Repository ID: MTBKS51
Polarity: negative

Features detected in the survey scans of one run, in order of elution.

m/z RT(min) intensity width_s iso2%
145.930 18.34 2.7e1 11 -
379.799 18.34 1.2e1 4 -
467.761 18.34 1.1e1 3 -
537.704 18.35 1.0e1 5 -
671.629 18.36 8.1e0 3 -
100.934 18.37 1.2e1 6 -
101.942 18.37 8.1e0 7 -
194.917 18.37 4.1e0 6 -
545.665 18.37 3.0e0 4 -
469.778 18.38 1.5e1 12 -
162.892 18.38 1.1e1 3 -
146.887 18.38 4.1e0 4 -
218.870 18.39 2.6e1 5 -
642.640 18.39 6.1e0 4 -
116.925 18.40 1.4e1 3 -
387.791 18.40 5.1e0 9 -
144.889 18.40 4.1e0 4 -
172.862 18.41 5.1e0 4 -
142.892 18.41 4.1e0 7 -
408.792 18.42 7.1e0 6 -
347.795 18.43 5.1e0 3 -
757.537 18.43 2.0e0 4 -
188.857 18.43 2.0e0 3 -
435.721 18.43 5.1e0 7 -
693.622 18.44 3.0e0 3 -
180.892 18.45 8.1e0 5 -
332.800 18.45 7.1e0 4 -
391.780 18.45 3.0e0 5 -
626.678 18.45 3.0e0 7 -
218.864 18.46 3.3e1 5 -
420.785 18.47 6.1e0 4 -
138.017 18.48 5.6e0 4 -
134.868 18.48 5.1e0 3 -
480.713 18.48 3.0e0 3 -
679.682 18.48 2.0e0 4 -
465.764 18.49 6.1e0 4 -
178.923 18.49 5.1e0 3 -
136.910 18.49 5.1e0 3 -
421.713 18.49 2.2e0 4 -
352.846 18.49 1.3e1 4 -
116.928 18.50 1.5e1 13 -
210.950 18.50 6.1e0 3 -
317.840 18.50 4.1e0 2 -
112.985 18.50 2.0e0 7 -
206.969 18.51 2.3e1 3 -
146.890 18.51 8.6e0 4 -
709.670 18.51 2.0e0 5 -
158.898 18.52 5.1e0 4 -
550.740 18.52 3.0e0 4 -
162.983 18.53 1.7e1 10 -
252.827 18.53 3.0e0 3 -
774.538 18.53 2.0e0 9 -
195.920 18.54 3.0e0 3 -
187.886 18.54 3.0e0 3 -
187.847 18.54 2.0e0 8 -
145.931 18.54 1.9e1 5 -
152.898 18.54 1.6e1 6 -
376.776 18.54 4.6e0 3 -
134.986 18.55 1.7e1 6 -
178.976 18.55 8.1e0 5 -
218.870 18.56 2.1e1 4 -
652.644 18.56 3.0e0 4 -
118.993 18.57 1.0e1 5 -
171.876 18.57 8.1e0 4 -
206.909 18.57 4.4e0 5 -
162.895 18.58 9.2e0 4 -
294.824 18.58 6.2e0 4 -
308.849 18.58 3.0e0 4 -
512.762 18.60 4.1e0 4 -
115.922 18.61 5.1e0 5 -
340.821 18.61 5.1e0 3 -
142.944 18.61 4.1e0 5 -
100.951 18.61 3.7e0 6 -
650.630 18.61 2.0e0 4 -
173.871 18.62 2.9e1 10 -
217.860 18.62 2.2e1 6 -
101.944 18.62 8.1e0 5 -
118.944 18.62 4.1e0 5 -
353.847 18.62 4.1e0 3 -
178.979 18.63 1.2e1 4 -
352.854 18.63 1.1e1 5 -
147.896 18.63 4.1e0 3 -
148.897 18.64 4.1e0 5 -
188.938 18.64 3.0e0 2 -
437.787 18.64 2.0e0 6 -
645.644 18.65 2.0e0 5 -
762.633 18.65 2.0e0 4 -
190.878 18.65 7.1e0 6 -
274.852 18.65 4.1e0 3 -
620.020 18.66 6.1e0 3 -
134.863 18.66 5.8e0 5 -
347.806 18.67 3.0e0 3 -
178.833 18.68 5.1e0 6 -
286.782 18.68 2.0e0 3 -
263.871 18.69 1.6e1 4 -
160.893 18.69 9.1e0 8 -
158.891 18.69 7.1e0 7 -
132.863 18.69 4.1e0 5 -
235.920 18.69 3.0e0 4 -
206.968 18.71 1.9e1 4 -
210.950 18.71 5.6e0 3 -
144.958 18.71 4.1e0 4 -
161.891 18.72 1.0e1 7 -
180.894 18.72 9.8e0 14 -
129.880 18.72 6.1e0 7 -
148.898 18.72 5.1e0 4 -
263.866 18.73 2.0e1 7 -
174.876 18.73 1.3e1 3 -
165.905 18.73 6.1e0 5 -
264.860 18.73 5.1e0 5 -
611.154 18.73 5.1e0 3 -
116.930 18.74 1.7e1 7 -
103.921 18.74 1.5e1 12 -
162.984 18.74 1.5e1 4 -
142.896 18.74 6.1e0 6 -
270.863 18.74 5.4e0 6 -
105.936 18.74 5.1e0 7 -
150.913 18.75 8.1e0 9 -
613.693 18.75 3.0e0 5 -
145.928 18.76 1.8e1 6 -
190.923 18.76 2.4e1 3 -
183.015 18.76 1.8e1 11 -
159.892 18.76 9.1e0 9 -
164.891 18.76 6.1e0 5 -
162.980 18.79 1.7e1 7 -
134.863 18.79 6.8e0 3 -
420.797 18.79 5.1e0 3 -
216.840 18.79 5.1e0 4 -
146.893 18.79 4.1e0 4 -
178.977 18.80 1.6e1 4 -
164.937 18.83 2.0e0 3 -
190.926 18.84 2.9e1 7 -
206.972 18.84 2.7e1 5 -
105.938 18.85 6.1e0 9 -
100.936 18.85 6.1e0 3 -
136.908 18.85 4.1e0 4 -
154.948 18.85 3.0e0 3 -
116.925 18.87 1.7e1 11 -
162.892 18.87 1.2e1 3 -
117.932 18.87 5.1e0 4 -
160.885 18.87 1.1e1 3 -
171.875 18.87 4.1e0 7 -
135.905 18.87 3.0e0 3 -
626.600 18.89 2.0e0 3 -
118.989 18.90 1.4e1 6 -
144.891 18.91 8.1e0 3 -
542.739 18.91 3.0e0 3 -
307.848 18.92 1.3e1 4 -
206.969 18.93 2.4e1 10 -
217.859 18.93 1.5e1 6 -
206.973 18.93 2.6e1 5 -
146.938 18.93 2.0e1 5 -
178.979 18.94 1.2e1 6 -
134.867 18.94 5.1e0 3 -
216.818 18.94 2.0e0 5 -
156.893 18.96 8.1e0 8 -
129.876 18.96 4.1e0 3 -
178.847 18.97 5.1e0 4 -
340.825 18.97 3.0e0 5 -
174.878 18.98 1.4e1 10 -
165.904 18.98 3.0e0 3 -
116.930 18.98 1.4e1 5 -
335.811 18.99 3.0e0 4 -
440.816 19.00 5.1e0 3 -
763.579 19.00 2.0e0 5 -
164.889 19.01 5.1e0 3 -
128.923 19.01 4.1e0 6 -
218.866 19.02 1.5e1 6 -
160.891 19.03 6.7e0 3 -
130.891 19.03 4.1e0 3 -
143.894 19.03 4.1e0 5 -
344.857 19.04 5.1e0 4 -
145.929 19.05 1.6e1 11 -
183.017 19.05 1.4e1 2 -
164.894 19.05 5.1e0 4 -
379.778 19.05 5.1e0 4 -
190.927 19.07 2.7e1 3 -
118.996 19.07 1.1e1 6 -
146.938 19.08 2.2e1 6 -
103.924 19.08 1.4e1 6 -
136.905 19.08 4.1e0 3 -
135.897 19.08 3.0e0 3 -
461.768 19.08 2.0e0 5 -
154.963 19.09 3.0e0 3 -
134.987 19.10 1.5e1 12 -
105.938 19.10 6.1e0 2 -
136.865 19.10 4.1e0 5 -
142.898 19.10 3.0e0 5 -
681.667 19.10 3.0e0 5 -
190.869 19.11 3.0e0 4 -
146.893 19.12 7.5e0 3 -
146.936 19.13 2.1e1 5 -
183.012 19.14 1.9e1 3 -
116.928 19.14 1.6e1 7 -
100.929 19.14 6.1e0 3 -
205.904 19.14 3.0e0 4 -
115.920 19.15 5.1e0 5 -
144.903 19.16 6.1e0 4 -
217.860 19.17 1.4e1 8 -
118.991 19.17 1.4e1 3 -
206.975 19.19 2.2e1 3 -
163.890 19.19 3.2e0 4 -
352.854 19.20 1.2e1 5 -
145.934 19.20 1.0e1 13 -
440.828 19.20 5.1e0 8 -
129.877 19.20 4.1e0 3 -
202.929 19.20 3.0e0 4 -
183.016 19.21 1.4e1 3 -
118.950 19.21 2.0e0 4 -
100.955 19.22 5.1e0 4 -
174.878 19.24 8.6e0 3 -
164.894 19.24 7.1e0 3 -
178.844 19.24 4.1e0 4 -
162.982 19.25 1.7e1 7 -
160.891 19.25 1.0e1 8 -
229.024 19.27 7.1e0 6 -
180.978 19.27 4.1e0 7 -
100.927 19.28 4.1e0 3 -
190.876 19.29 6.1e0 5 -
162.890 19.30 1.3e1 4 -
159.894 19.30 8.1e0 12 -
115.919 19.30 4.1e0 4 -
388.788 19.30 4.1e0 4 -
152.888 19.31 4.1e0 6 -
142.941 19.31 3.0e0 5 -
456.743 19.31 2.0e0 4 -
144.885 19.31 2.0e0 4 -
177.857 19.32 2.0e0 5 -
161.885 19.33 8.1e0 4 -
112.984 19.33 3.0e0 4 -
173.869 19.36 1.9e1 8 -
218.868 19.36 1.4e1 4 -
164.900 19.36 7.7e0 4 -
162.978 19.37 1.5e1 4 -
114.938 19.39 3.0e0 4 -
136.906 19.40 4.1e0 5 -
134.872 19.40 3.0e0 5 -
262.861 19.41 9.1e0 4 -
514.678 19.41 2.0e0 4 -
379.777 19.43 6.1e0 4 -
178.976 19.44 1.3e1 6 -
118.998 19.45 7.1e0 4 -
159.886 19.47 9.1e0 4 -
195.912 19.47 5.1e0 3 -
180.973 19.47 7.1e0 3 -
